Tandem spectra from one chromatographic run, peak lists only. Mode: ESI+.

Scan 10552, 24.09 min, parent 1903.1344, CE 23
mz,intensity
196.1476,72
208.0932,100
304.5524,78
908.5694,80
1455.5281,96

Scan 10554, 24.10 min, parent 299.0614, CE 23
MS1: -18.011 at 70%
mz,intensity
225.1279,100
228.9673,90
299.0635,51

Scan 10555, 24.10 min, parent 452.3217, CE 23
mz,intensity
53.9083,51
130.0581,74
228.9635,100
409.0988,57

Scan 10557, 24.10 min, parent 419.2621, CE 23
mz,intensity
103.8636,18
202.0657,32
222.1797,21
228.9589,100
228.9752,54

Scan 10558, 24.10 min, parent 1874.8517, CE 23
mz,intensity
155.9985,82
161.1694,100
173.6521,84
212.6147,84
322.4034,81
449.8243,81

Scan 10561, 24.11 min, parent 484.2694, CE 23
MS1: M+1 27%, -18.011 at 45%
mz,intensity
100.8560,20
228.9617,32
244.8209,22
359.0700,20
373.2038,20
416.2090,20
484.2748,100

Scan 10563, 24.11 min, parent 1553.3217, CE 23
mz,intensity
228.9659,100
274.4079,14
339.3842,13
724.8213,16
875.4320,17
927.2991,17

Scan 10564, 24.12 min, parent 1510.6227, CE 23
mz,intensity
202.0890,100
216.0979,42
228.9642,59
286.4195,42
316.0991,47
334.1558,45
410.5761,53
627.6978,66

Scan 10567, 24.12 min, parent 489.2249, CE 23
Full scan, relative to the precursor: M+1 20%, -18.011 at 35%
mz,intensity
135.8663,5
139.1474,5
200.2071,4
228.9716,9
388.0951,5
432.4984,5
461.7356,5
489.2248,100

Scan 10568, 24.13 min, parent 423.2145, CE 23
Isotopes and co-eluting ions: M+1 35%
mz,intensity
121.0419,6
228.9679,9
243.0566,5
264.9944,5
423.2141,100

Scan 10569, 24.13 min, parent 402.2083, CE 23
mz,intensity
85.9579,53
100.8651,55
111.1024,52
137.8938,52
188.1109,51
202.0657,100
242.8732,63

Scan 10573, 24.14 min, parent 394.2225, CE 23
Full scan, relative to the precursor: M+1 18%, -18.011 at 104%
mz,intensity
66.9176,56
177.1788,56
228.9688,100
327.6908,61

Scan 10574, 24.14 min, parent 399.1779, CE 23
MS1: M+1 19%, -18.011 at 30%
mz,intensity
66.8917,2
77.0979,2
189.1068,2
212.8287,2
346.8777,2
399.1777,100

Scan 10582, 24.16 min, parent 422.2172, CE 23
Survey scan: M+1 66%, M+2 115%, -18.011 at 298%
mz,intensity
66.0246,17
76.0196,15
80.0898,19
88.9783,19
114.9571,19
197.0745,16
202.0774,100
303.9279,16
313.3384,18
389.9080,18

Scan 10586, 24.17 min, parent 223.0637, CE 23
mz,intensity
142.1759,19
168.0933,20
189.9395,18
202.0775,100
214.0191,21
215.8468,17
223.0635,79

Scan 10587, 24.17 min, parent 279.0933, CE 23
mz,intensity
202.0777,27
207.7598,4
228.9658,6
266.2531,5
279.0933,100

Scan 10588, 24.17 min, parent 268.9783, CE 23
mz,intensity
93.0621,19
98.9759,19
136.8872,20
190.9828,21
202.0779,100
260.0711,19

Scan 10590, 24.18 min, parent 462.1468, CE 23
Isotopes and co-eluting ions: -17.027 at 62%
mz,intensity
71.6626,14
71.9751,15
73.8391,16
117.2386,16
117.3102,18
121.0621,16
202.0781,100
458.6364,19

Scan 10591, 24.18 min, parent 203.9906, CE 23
mz,intensity
98.0643,14
100.9833,13
202.0781,64
203.9908,100

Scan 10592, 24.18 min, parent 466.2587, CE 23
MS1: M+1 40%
mz,intensity
87.9571,14
124.0841,18
197.2204,14
198.0949,14
202.0775,100
228.9652,32
313.1578,15
405.8000,17
419.9518,17

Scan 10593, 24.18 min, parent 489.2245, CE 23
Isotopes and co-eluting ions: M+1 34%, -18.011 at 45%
mz,intensity
58.1360,18
73.7284,18
75.0510,17
94.5753,18
103.6530,15
115.2533,17
119.5049,17
131.6270,18
202.0777,100
331.8776,22

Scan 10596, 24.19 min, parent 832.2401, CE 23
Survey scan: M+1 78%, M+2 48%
mz,intensity
174.8344,10
221.0852,17
228.9605,15
239.0957,18
281.0505,11
299.0623,41
355.0697,100
415.0378,13
429.0886,21
475.2878,11
503.1039,11
521.1879,10
560.6276,11
602.4127,9

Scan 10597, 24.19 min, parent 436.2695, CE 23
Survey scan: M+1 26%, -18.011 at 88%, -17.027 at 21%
mz,intensity
71.9201,64
146.8433,72
163.8858,98
228.9688,100
275.7310,68
317.1988,70
321.0517,75
362.9597,84
387.7513,75

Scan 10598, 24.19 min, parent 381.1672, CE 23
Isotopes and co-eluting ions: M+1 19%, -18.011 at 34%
mz,intensity
111.0565,6
285.9292,5
295.0034,5
338.2382,5
381.1669,100

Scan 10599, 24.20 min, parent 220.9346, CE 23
mz,intensity
85.9249,21
90.9768,100

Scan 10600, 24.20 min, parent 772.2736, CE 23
mz,intensity
186.9821,81
389.3089,94
535.9277,82
727.3586,100
747.0552,90

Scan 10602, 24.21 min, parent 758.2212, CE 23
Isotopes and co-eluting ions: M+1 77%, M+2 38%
mz,intensity
149.0452,11
167.0557,10
221.0851,11
225.0432,13
239.0955,17
281.0506,39
299.0613,100
341.0176,13
355.0701,50
359.0286,37
415.0361,43
429.0878,74
503.1073,48
758.2191,11

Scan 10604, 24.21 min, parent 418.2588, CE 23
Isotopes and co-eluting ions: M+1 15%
mz,intensity
50.3505,98
52.5979,98
53.6738,90
86.3754,100
116.9371,86
140.2608,86
215.8086,90

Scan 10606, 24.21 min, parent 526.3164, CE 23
mz,intensity
65.0201,72
174.0439,78
194.8808,78
296.8366,77
421.8934,100

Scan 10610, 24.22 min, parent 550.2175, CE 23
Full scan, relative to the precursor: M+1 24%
mz,intensity
72.0347,14
228.9628,100
322.7928,13
380.8458,12
466.2912,13
472.2573,13

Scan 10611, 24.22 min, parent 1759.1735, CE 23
mz,intensity
175.2245,16
202.0889,34
221.6416,17
228.9660,100
269.8139,16
271.3828,16
287.8572,17
357.4456,19
361.0804,16
413.6553,19
792.5932,18
1083.9813,17
1162.7457,22
1286.5846,19

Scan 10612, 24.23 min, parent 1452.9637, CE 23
mz,intensity
429.8607,83
484.0711,87
980.6715,92
1403.7147,100

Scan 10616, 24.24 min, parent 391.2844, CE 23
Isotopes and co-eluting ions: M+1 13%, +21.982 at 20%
mz,intensity
60.9562,64
66.0199,66
75.9616,62
171.1810,59
202.0890,100
207.1552,59
350.3646,74

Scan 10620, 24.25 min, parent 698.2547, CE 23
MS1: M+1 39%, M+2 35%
mz,intensity
80.9480,100
209.1616,76
398.8722,74
634.6111,86
674.5713,84

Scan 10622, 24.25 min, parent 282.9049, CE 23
mz,intensity
55.0773,97
157.9811,100
231.8564,100

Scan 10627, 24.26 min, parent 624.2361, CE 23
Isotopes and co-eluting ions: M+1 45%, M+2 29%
mz,intensity
79.0168,65
112.0956,68
122.9437,57
146.9885,61
228.9689,100
231.0519,59
278.2476,63
532.2711,69
608.9492,65

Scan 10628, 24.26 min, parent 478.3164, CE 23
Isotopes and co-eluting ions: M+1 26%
mz,intensity
66.0114,48
124.8882,45
148.1879,45
202.0891,93
228.9637,100
237.2971,52

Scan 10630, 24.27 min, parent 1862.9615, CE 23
mz,intensity
447.8227,94
530.3726,86
614.0500,79
647.7601,87
872.9800,94
890.2802,89
1337.8495,94
1359.0145,83
1823.7772,100

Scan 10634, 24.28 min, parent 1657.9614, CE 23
mz,intensity
162.8062,13
216.6141,14
228.9625,100
269.3676,13
278.2131,13
398.5901,13
404.2885,13
444.4637,15
496.5688,14
659.9713,15
1064.0551,16
1184.9115,15
1352.7029,15
1403.8292,15

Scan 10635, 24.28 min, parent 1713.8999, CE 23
mz,intensity
152.3319,19
228.9616,100
268.7718,15
316.9885,13
321.2973,15
331.3800,14
368.9509,14
436.5838,14
470.4276,16
528.3163,14
885.0663,16
1068.4008,16

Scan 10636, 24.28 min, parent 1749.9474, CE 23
mz,intensity
202.0658,100
202.0889,97
218.3178,46
357.0603,47
454.9436,50
1468.1597,61
1557.6046,62

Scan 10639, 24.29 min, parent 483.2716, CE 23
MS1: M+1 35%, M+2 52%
mz,intensity
83.1014,98
188.0301,87
216.1267,83
356.7646,100

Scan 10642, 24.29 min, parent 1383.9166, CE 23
mz,intensity
272.8041,92
335.0858,83
358.2785,86
397.9073,86
797.0700,97
1294.8704,100

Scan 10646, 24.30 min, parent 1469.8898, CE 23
mz,intensity
190.1783,55
228.9629,100
384.4755,57
465.3459,63
500.6885,56
549.6140,51
673.2618,55
1024.6390,58

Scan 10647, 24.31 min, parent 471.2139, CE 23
mz,intensity
83.1030,20
228.9644,32
263.7292,18
308.0532,21
449.4807,18
460.1599,23
471.2129,100

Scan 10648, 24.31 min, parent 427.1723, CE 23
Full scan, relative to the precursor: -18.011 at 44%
mz,intensity
69.9242,17
79.0028,19
114.0674,14
228.9202,16
292.8467,16
427.1727,100

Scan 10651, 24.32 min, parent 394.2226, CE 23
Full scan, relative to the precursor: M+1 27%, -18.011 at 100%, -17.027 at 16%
mz,intensity
54.1827,52
64.3797,49
68.3244,50
75.7596,50
80.8554,48
84.8551,47
92.5226,49
228.9647,100
255.4258,48
330.1445,48

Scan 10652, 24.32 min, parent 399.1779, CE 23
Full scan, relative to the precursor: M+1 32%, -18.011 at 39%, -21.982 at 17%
mz,intensity
58.2893,3
102.7729,2
203.4242,2
228.9655,3
268.6095,3
399.1775,100

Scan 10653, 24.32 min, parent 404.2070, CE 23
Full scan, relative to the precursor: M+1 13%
mz,intensity
153.8131,64
164.9242,65
180.9782,65
202.0889,100
214.1796,66
228.9664,86
230.0322,63
335.9676,74

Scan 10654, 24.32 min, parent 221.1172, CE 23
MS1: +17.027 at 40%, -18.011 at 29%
mz,intensity
51.9311,4
58.0130,5
90.9768,20
124.9728,4
221.1172,100

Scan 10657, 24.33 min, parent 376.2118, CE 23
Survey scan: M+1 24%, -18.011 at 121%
mz,intensity
88.9782,58
181.7987,56
202.0890,100
228.9634,67
249.2586,54
270.2375,51
351.2400,52

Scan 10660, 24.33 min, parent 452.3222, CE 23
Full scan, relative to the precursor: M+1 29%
mz,intensity
78.0907,55
132.1417,48
202.0891,100
298.9611,51

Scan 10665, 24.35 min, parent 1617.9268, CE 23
mz,intensity
168.7556,54
202.0890,89
219.8422,53
228.9637,100
233.3223,60
259.0781,54
281.3004,48
300.1351,53

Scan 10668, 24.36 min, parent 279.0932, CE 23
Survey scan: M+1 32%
mz,intensity
55.9920,5
68.0423,5
77.0491,5
150.9581,5
202.0890,9
214.9129,5
228.9705,6
243.8910,5
279.0931,100

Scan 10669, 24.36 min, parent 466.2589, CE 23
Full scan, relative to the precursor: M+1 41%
mz,intensity
51.0631,83
71.0902,82
130.8367,78
146.1315,72
213.9228,100
217.2569,73
228.9594,91
228.9718,80
298.0631,71
326.6613,76
374.1190,89
433.7769,79

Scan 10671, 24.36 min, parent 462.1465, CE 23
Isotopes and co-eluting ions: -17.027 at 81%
mz,intensity
64.0675,18
201.8396,17
228.9613,100
310.9543,19
373.9962,19
397.2893,19

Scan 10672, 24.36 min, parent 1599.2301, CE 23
mz,intensity
202.0889,100
572.2831,55
857.0939,62
952.4128,61

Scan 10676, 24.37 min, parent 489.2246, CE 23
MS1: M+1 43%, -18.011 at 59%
mz,intensity
55.9969,5
71.9619,5
102.9740,5
143.0489,6
219.1936,5
228.9643,9
275.2119,5
400.9844,7
476.9338,6
489.2251,100

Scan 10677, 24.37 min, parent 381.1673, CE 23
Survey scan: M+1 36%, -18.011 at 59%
mz,intensity
108.8936,5
156.9046,6
187.9503,5
202.0657,10
215.9026,6
228.9613,27
354.3440,6
381.1676,100

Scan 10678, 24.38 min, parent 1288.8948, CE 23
mz,intensity
186.2379,74
202.0888,100
272.2268,68
314.2257,73
336.3444,70
402.9299,80
517.2603,68

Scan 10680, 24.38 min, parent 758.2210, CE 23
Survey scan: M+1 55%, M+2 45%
mz,intensity
167.0558,14
221.0845,20
225.0428,11
239.0955,24
281.0514,49
295.1033,9
299.0615,100
341.0176,13
355.0702,42
359.0282,51
415.0356,38
429.0887,77
503.1070,53
758.2150,11

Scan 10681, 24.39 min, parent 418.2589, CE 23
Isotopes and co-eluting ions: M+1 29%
mz,intensity
56.0067,80
151.0855,73
216.8099,79
228.9716,83
275.9944,100

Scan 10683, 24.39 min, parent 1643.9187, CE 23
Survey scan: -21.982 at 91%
mz,intensity
174.2343,14
202.0890,25
228.9540,26
228.9694,100
230.1148,16
339.2563,14
374.2401,13
380.1375,13
456.9769,14
723.8202,15
738.9818,14

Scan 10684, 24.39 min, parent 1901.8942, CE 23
mz,intensity
160.0385,83
169.4940,82
174.6010,70
183.5769,82
251.0461,84
430.6977,99
1656.2178,100

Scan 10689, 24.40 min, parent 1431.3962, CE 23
mz,intensity
202.0660,57
202.0890,68
225.7700,35
228.9630,100
312.7860,38
380.8410,35
409.0235,42
1028.4833,36
1058.5317,45
1095.1042,41

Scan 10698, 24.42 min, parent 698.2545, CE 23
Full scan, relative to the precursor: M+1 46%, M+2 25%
mz,intensity
88.9781,25
172.9057,24
202.0779,100
239.0949,26
301.7739,27
317.6672,26
370.1460,24
392.0688,23
401.2991,26
430.3748,25
489.4241,30
692.0385,32

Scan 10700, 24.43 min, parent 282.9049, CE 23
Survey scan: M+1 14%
mz,intensity
117.8813,17
202.0779,100

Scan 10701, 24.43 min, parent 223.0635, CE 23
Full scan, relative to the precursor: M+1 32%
mz,intensity
119.1277,19
126.0297,16
202.0778,100
223.0639,91

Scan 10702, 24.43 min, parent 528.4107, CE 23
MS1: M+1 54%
mz,intensity
57.9540,21
64.9353,20
88.9783,21
153.0646,21
177.2120,18
194.1245,16
202.0783,100
228.9642,22
299.2809,17
312.0169,18
336.7906,18

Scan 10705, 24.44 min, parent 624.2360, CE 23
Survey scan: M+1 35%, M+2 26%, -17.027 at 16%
mz,intensity
91.1035,16
202.0775,100
228.9607,27
338.8882,18
520.3290,18

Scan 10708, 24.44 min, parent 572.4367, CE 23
mz,intensity
123.9509,16
130.0927,18
138.8407,17
145.1004,15
196.9381,16
202.0775,100
203.0827,19
343.1042,18
361.9517,17
500.6091,16

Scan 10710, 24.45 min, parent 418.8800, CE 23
mz,intensity
142.1188,52
144.9619,54
181.7929,55
183.1728,65
219.8538,49
228.9654,100
407.4534,54

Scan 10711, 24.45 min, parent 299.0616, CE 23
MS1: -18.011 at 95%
mz,intensity
74.8779,43
217.1546,44
220.1551,42
225.1279,88
228.9573,84
228.9720,100
253.3016,45

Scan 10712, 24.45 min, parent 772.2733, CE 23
mz,intensity
80.9479,68
165.2032,36
207.9755,34
228.9597,100
427.3889,35

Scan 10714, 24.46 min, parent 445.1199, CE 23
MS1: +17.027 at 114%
mz,intensity
52.0857,42
66.4454,45
83.1646,53
110.0308,40
116.3206,47
123.3351,39
146.7494,40
202.0657,100
357.9773,46

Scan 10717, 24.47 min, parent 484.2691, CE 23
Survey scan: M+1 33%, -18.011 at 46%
mz,intensity
53.0354,45
58.3109,43
67.7723,40
70.5464,42
76.5038,40
140.4105,41
165.6605,41
165.7708,43
191.5142,54
484.2743,100

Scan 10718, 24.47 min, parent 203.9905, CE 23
mz,intensity
68.0566,16
172.0209,20
202.0656,39
203.9904,100

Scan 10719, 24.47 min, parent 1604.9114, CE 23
mz,intensity
171.2402,43
201.6537,46
228.9637,100
358.6290,44
467.4871,46
592.5126,47
675.7655,46
958.8340,53
1012.7900,47
1222.9760,51
1388.5166,52
1427.6837,48

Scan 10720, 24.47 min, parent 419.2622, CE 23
mz,intensity
62.9248,75
114.9946,62
228.9671,100
399.0341,77

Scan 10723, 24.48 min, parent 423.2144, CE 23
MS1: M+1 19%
mz,intensity
55.9483,5
228.9567,7
228.9692,12
243.1337,5
284.7759,6
423.2138,100

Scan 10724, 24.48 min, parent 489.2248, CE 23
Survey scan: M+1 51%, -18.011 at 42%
mz,intensity
79.0290,45
92.9966,48
202.0657,100
221.2535,45
360.8631,45
426.9380,46

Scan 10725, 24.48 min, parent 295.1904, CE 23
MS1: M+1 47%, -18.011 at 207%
mz,intensity
82.8930,56
88.9780,64
110.0672,68
118.8915,66
152.8031,70
164.9207,100
236.8541,59

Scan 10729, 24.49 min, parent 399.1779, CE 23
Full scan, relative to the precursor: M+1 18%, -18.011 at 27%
mz,intensity
62.9984,3
63.0951,2
90.9770,3
97.1201,2
114.1345,3
228.9700,3
246.1688,2
399.1774,100

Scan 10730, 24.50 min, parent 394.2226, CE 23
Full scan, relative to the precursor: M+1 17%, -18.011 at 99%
mz,intensity
51.0040,89
78.8723,86
92.9227,100
115.8889,79
120.0518,87
126.8277,90
160.1721,83
161.1109,97
167.8754,89

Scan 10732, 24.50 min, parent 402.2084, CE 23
mz,intensity
62.2601,79
62.9270,84
66.2721,79
77.9159,79
84.3024,86
122.6067,100
129.5051,78
132.7662,74
135.5225,77
386.7781,87

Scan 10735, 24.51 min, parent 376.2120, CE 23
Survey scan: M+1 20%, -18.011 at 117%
mz,intensity
62.9589,100
72.0674,94
73.8969,75
88.9780,81
228.9613,97
257.9699,91
303.8495,81
362.4349,81

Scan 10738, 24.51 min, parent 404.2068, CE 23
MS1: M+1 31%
mz,intensity
55.9743,75
57.9391,100
59.0189,77
67.0454,76
88.9782,87
116.9742,81
156.1388,81
196.8771,87
367.9995,77

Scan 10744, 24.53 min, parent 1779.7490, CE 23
mz,intensity
345.0729,91
345.6293,77
421.2556,72
528.4343,91
1037.6373,88
1142.9077,81
1240.5645,100

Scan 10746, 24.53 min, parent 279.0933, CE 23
mz,intensity
83.9884,6
137.8480,5
185.7744,6
247.7700,5
279.0931,100

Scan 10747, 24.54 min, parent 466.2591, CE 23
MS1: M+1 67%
mz,intensity
50.0411,85
83.1103,100
218.1418,94
228.9655,88
351.3266,85

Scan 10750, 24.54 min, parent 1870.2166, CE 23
mz,intensity
162.0171,48
165.7053,44
193.4629,66
202.0890,100
216.9436,47
258.9011,48
307.6684,50
635.2324,61
923.3696,63

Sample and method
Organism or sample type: Homo sapiens
MS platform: Thermo Orbitrap Exploris 240
Sample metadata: treatment: HCMV infection (TB40/E-GFP); strain: HFF-hTERT fibroblasts; material: cultured fibroblast cells; time: 72 hours post infection; chromatography: Reversed phase; Phenomenex Kinetex C18 (100 x 2.1mm,2.6um)
Title: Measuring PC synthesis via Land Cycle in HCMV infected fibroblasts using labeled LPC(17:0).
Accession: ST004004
